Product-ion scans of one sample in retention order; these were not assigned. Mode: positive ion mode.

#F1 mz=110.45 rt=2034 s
51.0225:3;
55.9337:3;
57.9336:100;
58.0630:3;
59.9295:31;
61.9271:3;
62.9276:20;
64.9256:3;
65.0376:3;
74.9358:3;
77.0369:3;
80.0490:2;
81.9366:2;
83.9349:3;
83.9374:3;
98.9583:5;
100.9528:2;
100.9556:3

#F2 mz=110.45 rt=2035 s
57.9336:100;
58.0630:3;
59.9295:35;
61.9260:4;
62.9288:20;
64.9256:4;
74.9358:3;
77.0357:3;
77.0382:3;
83.9361:3;
91.0508:2;
98.9597:7

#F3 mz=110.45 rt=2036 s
57.9337:100;
58.0631:3;
58.0652:3;
59.9285:33;
61.9261:4;
61.9284:3;
62.9278:25;
64.9257:4;
65.0366:2;
74.9347:3;
77.0371:3;
81.9367:2;
83.9363:4;
91.0536:2;
98.9599:5;
98.9627:4;
100.9544:2

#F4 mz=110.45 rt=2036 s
53.0387:2;
57.9337:100;
58.0642:3;
59.9285:30;
61.9261:4;
62.9278:18;
64.9257:3;
74.9371:3;
77.0359:3;
83.9363:3;
98.9599:5;
98.9627:4

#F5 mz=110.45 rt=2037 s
57.9337:100;
58.0642:3;
59.9296:31;
61.9262:5;
62.9278:19;
64.9257:3;
74.9359:2;
77.0371:3;
81.9355:2;
83.9351:4;
83.9389:2;
98.9613:5;
100.9544:2

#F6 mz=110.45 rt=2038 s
57.9337:100;
58.0642:4;
59.9296:33;
61.9262:4;
62.9267:14;
64.9269:2;
65.0366:3;
74.9372:2;
77.0359:3;
77.0384:2;
81.9368:3;
83.9363:5;
98.9572:4;
98.9600:4

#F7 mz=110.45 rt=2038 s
57.9337:100;
58.0641:3;
59.9296:30;
61.9261:3;
61.9283:2;
62.9277:18;
64.9246:2;
64.9268:2;
77.0358:3;
77.0383:3;
83.9363:3;
98.9571:4;
98.9613:4

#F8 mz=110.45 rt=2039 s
57.9337:100;
58.0641:2;
59.9296:30;
61.9261:5;
62.9277:16;
64.9257:2;
65.0377:2;
74.9371:3;
77.0371:3;
83.9350:5;
85.9313:2;
98.9599:4

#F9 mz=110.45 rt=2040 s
57.9336:100;
58.0641:4;
59.9295:33;
61.9272:3;
62.9277:17;
64.9256:3;
65.0354:2;
65.0377:3;
74.9358:2;
77.0358:2;
83.9349:2;
83.9375:2;
91.0535:3;
98.9598:4

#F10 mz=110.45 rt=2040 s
57.9336:100;
58.0630:3;
59.9295:32;
61.9238:2;
61.9260:4;
62.9277:20;
64.9234:2;
64.9256:3;
65.0377:5;
65.0411:3;
74.9370:3;
77.0370:4;
81.9353:2;
83.9362:4;
85.9364:2;
91.0522:4;
98.9598:5;
98.9626:3;
100.9543:3;
103.9554:2

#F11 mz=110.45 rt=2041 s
51.0226:2;
57.9337:100;
58.0642:4;
59.9296:34;
61.9262:4;
62.9278:16;
64.9246:2;
64.9269:2;
65.0355:3;
65.0378:5;
74.9359:3;
77.0347:3;
77.0371:3;
81.9368:2;
83.9363:5;
91.0537:5;
98.9586:4;
100.9545:2

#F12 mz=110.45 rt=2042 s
55.9338:3;
57.9337:100;
58.0642:4;
59.9296:33;
61.9273:4;
62.9278:19;
64.9246:3;
65.0378:6;
65.0400:2;
74.9359:3;
77.0371:5;
77.0396:2;
79.0537:2;
83.9351:4;
85.9327:3;
91.0523:6;
91.0550:5;
98.9572:5;
98.9600:4;
98.9642:3;
100.9559:3;
103.9542:2

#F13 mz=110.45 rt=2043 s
51.0226:3;
57.9337:100;
58.0641:3;
59.9285:28;
61.9261:4;
61.9283:3;
62.9278:14;
64.9246:2;
65.0377:3;
74.9347:2;
77.0371:4;
83.9350:4;
83.9376:3;
91.0523:4;
98.9557:2;
98.9585:4;
98.9627:4;
100.9558:2

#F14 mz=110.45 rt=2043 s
51.0216:2;
57.9337:100;
58.0631:4;
59.9296:28;
61.9272:5;
62.9278:17;
64.9257:2;
64.9280:2;
65.0366:3;
74.9347:3;
74.9371:2;
77.0383:3;
83.9363:3;
91.0523:3;
98.9599:6;
98.9627:3;
100.9558:3

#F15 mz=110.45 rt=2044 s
51.0205:2;
51.0225:2;
55.9338:3;
57.9337:100;
58.0620:4;
59.9296:33;
61.9261:6;
62.9266:18;
62.9288:15;
64.9268:3;
65.0366:3;
74.9371:3;
77.0370:3;
80.0453:2;
81.9354:2;
83.9362:4;
91.0536:3;
98.9571:4;
98.9598:6;
100.9543:2;
103.9540:2

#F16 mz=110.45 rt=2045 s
51.0225:3;
55.9327:3;
57.9337:100;
58.0641:3;
59.9296:33;
61.9272:5;
62.9277:18;
64.9245:3;
65.0388:4;
74.9359:2;
77.0358:4;
77.0395:3;
81.9354:2;
83.9362:4;
91.0509:2;
98.9585:5;
100.9529:2

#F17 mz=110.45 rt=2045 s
51.0226:3;
55.9327:4;
55.9348:2;
57.9337:100;
58.0641:3;
59.9285:32;
59.9328:9;
60.9303:2;
61.9239:2;
61.9272:4;
62.9277:17;
64.9246:2;
64.9268:3;
65.0366:3;
74.9347:2;
74.9371:3;
77.0358:2;
77.0383:3;
81.9354:3;
83.9363:5;
83.9389:2;
91.0536:3;
98.9557:3;
98.9599:5;
98.9641:3;
100.9544:3;
103.9541:2

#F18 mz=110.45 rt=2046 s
57.9337:100;
58.0631:3;
59.9285:30;
61.9261:3;
62.9277:16;
62.9300:7;
64.9268:3;
74.9371:2;
77.0334:2;
77.0371:2;
77.0395:3;
83.9350:4;
91.0523:3;
98.9557:3;
98.9599:5

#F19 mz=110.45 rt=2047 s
55.9318:2;
57.9338:100;
58.0621:2;
59.9297:33;
61.9262:4;
61.9284:3;
62.9278:17;
81.9356:2;
83.9351:4;
83.9377:4;
98.9600:7;
100.9559:2;
103.9528:2

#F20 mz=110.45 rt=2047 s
55.9307:2;
55.9339:3;
57.9338:100;
58.0631:3;
58.0653:3;
59.9286:41;
61.9240:3;
61.9273:3;
62.9278:17;
64.9258:4;
65.0390:3;
74.9336:3;
77.0359:3;
77.0384:3;
81.9343:3;
83.9351:5;
98.9586:4;
100.9559:3;
103.9557:2

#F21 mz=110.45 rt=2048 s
55.9318:2;
55.9349:2;
57.9338:100;
58.0631:2;
59.9286:31;
61.9251:4;
61.9273:5;
62.9278:18;
64.9258:3;
74.9360:3;
77.0372:3;
80.0467:2;
83.9364:6;
85.9328:2;
98.9586:5;
98.9656:3

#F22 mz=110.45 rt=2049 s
55.9328:2;
57.9338:100;
58.0631:3;
59.9297:32;
60.9282:2;
61.9251:3;
61.9273:3;
62.9278:16;
62.9323:4;
64.9258:2;
65.0378:2;
77.0384:4;
81.9368:3;
83.9351:4;
98.9614:4;
100.9531:2

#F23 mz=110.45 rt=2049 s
55.9318:3;
55.9349:2;
57.9338:100;
58.0631:4;
58.0663:2;
59.9286:32;
60.9282:3;
61.9240:3;
61.9262:6;
61.9295:4;
62.9234:4;
62.9267:15;
64.9246:3;
64.9269:2;
77.0347:3;
77.0384:3;
81.9355:2;
83.9364:4;
85.9301:2;
98.9572:3;
98.9600:5;
100.9545:2

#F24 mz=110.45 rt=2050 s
55.9318:3;
55.9339:2;
57.9338:100;
58.0631:3;
59.9286:27;
59.9307:25;
59.9340:5;
61.9262:5;
62.9278:12;
62.9323:2;
64.9269:2;
81.9343:3;
83.9364:4;
83.9389:3;
98.9572:3;
98.9600:3;
98.9656:2

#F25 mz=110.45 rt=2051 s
57.9337:100;
58.0641:3;
59.9296:28;
61.9272:5;
62.9278:15;
62.9322:2;
64.9268:3;
74.9359:2;
77.0359:2;
81.9354:3;
83.9337:3;
83.9376:5;
98.9599:3;
98.9627:3

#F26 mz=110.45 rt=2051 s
55.9328:4;
55.9359:2;
57.9337:100;
58.0620:2;
58.0641:3;
59.9307:31;
61.9250:4;
61.9283:3;
62.9278:13;
64.9268:3;
77.0371:2;
81.9354:2;
83.9376:3;
85.9313:2;
98.9571:5;
98.9613:5;
103.9541:3

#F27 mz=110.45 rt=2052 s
51.0226:3;
55.0533:2;
55.9307:3;
55.9328:3;
55.9359:4;
57.9337:100;
58.0642:3;
58.0674:2;
58.9285:2;
59.9285:37;
61.9250:9;
61.9284:3;
62.9278:14;
62.9300:11;
63.9273:2;
64.9246:5;
65.0378:2;
68.9407:2;
72.9345:3;
74.9347:2;
74.9383:2;
77.0346:2;
77.0371:2;
77.0396:2;
80.0492:3;
80.9397:3;
81.9342:2;
81.9355:2;
81.9380:3;
83.9325:4;
83.9389:5;
85.9405:3;
98.9557:3;
98.9585:5;
100.9572:3;
103.9541:3

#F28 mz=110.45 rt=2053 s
51.0216:4;
51.0236:3;
55.9307:2;
55.9338:4;
57.9337:100;
58.0642:4;
58.9307:3;
59.9274:27;
59.9296:25;
60.9293:2;
61.9261:8;
61.9284:5;
62.9278:16;
62.9300:12;
63.9273:3;
64.9268:4;
74.9335:3;
74.9359:2;
77.0346:4;
80.0467:3;
83.9325:3;
83.9350:5;
85.9301:2;
85.9340:3;
91.0523:2;
98.9571:6;
98.9613:4;
98.9641:2;
100.9544:2;
100.9558:2

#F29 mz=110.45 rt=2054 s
54.9356:2;
55.9318:2;
55.9339:2;
55.9360:2;
57.9338:100;
58.0642:3;
59.9286:39;
59.9329:7;
60.9282:2;
61.9240:3;
61.9273:4;
62.9234:3;
62.9278:15;
64.9269:2;
65.0378:2;
74.9360:2;
77.0359:3;
81.9381:3;
83.9351:4;
83.9389:2;
98.9572:3;
98.9614:3;
100.9545:3;
103.9556:2

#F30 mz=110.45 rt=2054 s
50.0148:3;
54.9346:3;
55.9318:3;
55.9339:5;
57.9338:100;
58.0631:4;
58.0663:3;
59.9286:37;
60.9293:3;
61.9251:6;
61.9273:6;
62.9267:26;
64.9258:3;
64.9280:3;
65.0355:3;
72.9346:3;
74.9348:3;
74.9372:3;
77.0347:3;
77.0384:3;
81.9343:3;
81.9381:3;
83.9338:8;
83.9364:3;
85.9327:3;
85.9366:3;
91.0577:3;
98.9572:5;
98.9600:5

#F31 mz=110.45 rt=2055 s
51.0226:5;
55.9318:7;
55.9339:5;
57.9338:100;
58.0621:3;
58.0642:3;
58.0664:3;
59.9286:35;
60.9293:3;
61.9262:9;
61.9284:6;
62.9223:3;
62.9256:8;
62.9278:16;
62.9323:6;
63.9274:3;
64.9258:5;
65.0356:4;
74.9409:3;
77.0384:5;
80.0468:4;
80.9385:3;
83.9300:3;
83.9338:4;
83.9364:10;
83.9390:3;
85.9289:4;
98.9558:4;
98.9600:6;
100.9517:4;
100.9559:4;
100.9574:4;
103.9499:3

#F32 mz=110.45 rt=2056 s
55.9339:3;
57.9338:100;
58.0621:2;
58.0642:3;
58.0664:2;
59.9297:31;
60.9315:3;
61.9273:9;
62.9267:16;
62.9290:16;
64.9235:3;
64.9269:3;
65.0390:3;
74.9348:2;
77.0360:3;
77.0384:2;
80.0480:3;
81.9356:3;
81.9394:3;
83.9248:2;
83.9326:2;
83.9364:4;
85.9315:2;
85.9380:2;
98.9545:2;
98.9572:3;
98.9600:8;
100.9559:3;
103.9514:2

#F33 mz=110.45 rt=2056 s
51.0206:2;
54.9357:2;
55.9328:5;
57.9338:100;
58.0610:2;
58.0642:4;
58.9297:2;
59.9286:25;
59.9340:5;
61.9240:3;
61.9262:4;
62.9256:8;
62.9278:11;
65.0356:4;
76.9300:2;
77.0335:2;
77.0360:3;
77.0397:2;
77.0409:2;
80.0468:3;
83.9326:4;
83.9351:4;
83.9390:3;
85.9289:2;
91.0524:2;
98.9573:3;
98.9614:3;
100.9545:3;
103.9571:2

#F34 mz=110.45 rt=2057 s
51.0216:2;
51.0236:2;
55.0544:2;
55.9339:4;
57.9338:100;
58.0642:5;
59.9286:33;
59.9318:18;
60.9271:3;
61.9273:6;
62.9267:12;
62.9312:5;
63.9252:2;
64.9258:3;
65.0390:3;
77.0360:2;
77.0384:2;
81.9343:2;
81.9356:2;
83.9338:4;
83.9364:3;
85.9315:2;
91.0497:2;
98.9559:3;
98.9586:4;
100.9531:2

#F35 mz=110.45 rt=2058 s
51.0206:3;
51.0236:4;
53.0377:4;
55.0544:2;
55.0564:2;
55.9318:4;
55.9349:3;
57.9338:100;
58.0642:3;
59.9286:41;
61.9262:6;
61.9295:4;
62.9267:23;
62.9290:15;
62.9323:6;
63.9263:2;
64.9235:3;
64.9258:4;
65.0344:3;
65.0378:2;
65.0401:2;
74.9372:5;
76.9325:3;
77.0372:5;
80.0493:3;
81.9356:3;
83.9287:2;
83.9351:8;
83.9390:3;
85.9315:5;
98.9586:4;
98.9628:2;
100.9545:2;
103.9542:2;
103.9557:2;
106.0705:2

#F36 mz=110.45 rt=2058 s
50.0118:5;
51.0216:10;
57.9327:100;
57.9348:91;
58.0632:12;
58.0685:5;
59.9242:7;
59.9275:48;
59.9297:36;
61.9240:5;
61.9262:7;
62.9278:35;
62.9312:14;
64.9269:7;
74.9360:7;
81.9356:7;
85.9393:5;
98.9572:7;
98.9600:10;
103.9514:5

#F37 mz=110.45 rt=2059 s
51.0216:9;
55.9339:7;
57.9327:88;
57.9348:100;
58.0621:7;
59.9296:49;
61.9240:11;
61.9273:15;
62.9256:20;
62.9289:27;
64.9269:7;
65.0355:4;
77.0359:7;
81.9406:4;
83.9312:4;
83.9389:7;
91.0497:4;
98.9558:4;
98.9600:4;
98.9614:4;
100.9531:4;
103.9513:4;
103.9556:4;
105.0708:4;
107.0559:4

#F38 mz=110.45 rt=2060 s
50.0138:3;
51.0206:4;
51.0236:3;
53.0357:3;
55.0522:3;
55.9318:4;
55.9349:3;
57.9327:100;
58.0631:5;
59.9296:35;
60.9282:4;
60.9304:3;
61.9229:3;
61.9273:8;
62.9267:20;
62.9289:19;
64.9235:5;
65.0355:4;
65.0378:2;
72.9346:2;
74.9335:3;
74.9372:3;
77.0359:5;
77.0384:3;
79.0525:2;
79.0538:2;
80.0442:2;
80.0480:2;
83.9351:3;
83.9364:3;
83.9402:3;
91.0577:3;
98.9586:5;
98.9614:3;
98.9642:3;
103.9513:4

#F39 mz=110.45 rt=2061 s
51.0226:3;
53.0387:3;
55.9328:7;
55.9370:3;
57.9326:100;
58.0631:4;
59.9285:23;
60.9271:4;
61.9239:4;
61.9261:7;
62.9267:17;
62.9300:7;
63.9251:4;
64.9257:3;
65.0344:3;
72.9369:3;
74.9335:3;
77.0359:3;
77.0371:3;
77.0420:3;
81.9367:3;
83.9350:7;
83.9376:3;
84.9322:3;
85.9314:3;
85.9327:3;
85.9353:3;
91.0510:3;
98.9585:4;
98.9599:4;
98.9627:6;
108.0765:3

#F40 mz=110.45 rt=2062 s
51.0196:5;
57.9338:100;
57.9380:13;
58.0642:12;
59.9275:30;
59.9296:24;
59.9318:19;
59.9340:7;
61.9262:10;
62.9223:5;
62.9278:27;
62.9312:10;
67.0572:5;
74.9323:5;
74.9360:7;
77.0372:7;
80.0467:5;
83.9325:5;
83.9390:5;
83.9428:5;
85.9314:5;
91.0564:5;
98.9572:5;
98.9600:5;
98.9628:5;
100.9559:5;
103.9528:5

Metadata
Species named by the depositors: Water
Run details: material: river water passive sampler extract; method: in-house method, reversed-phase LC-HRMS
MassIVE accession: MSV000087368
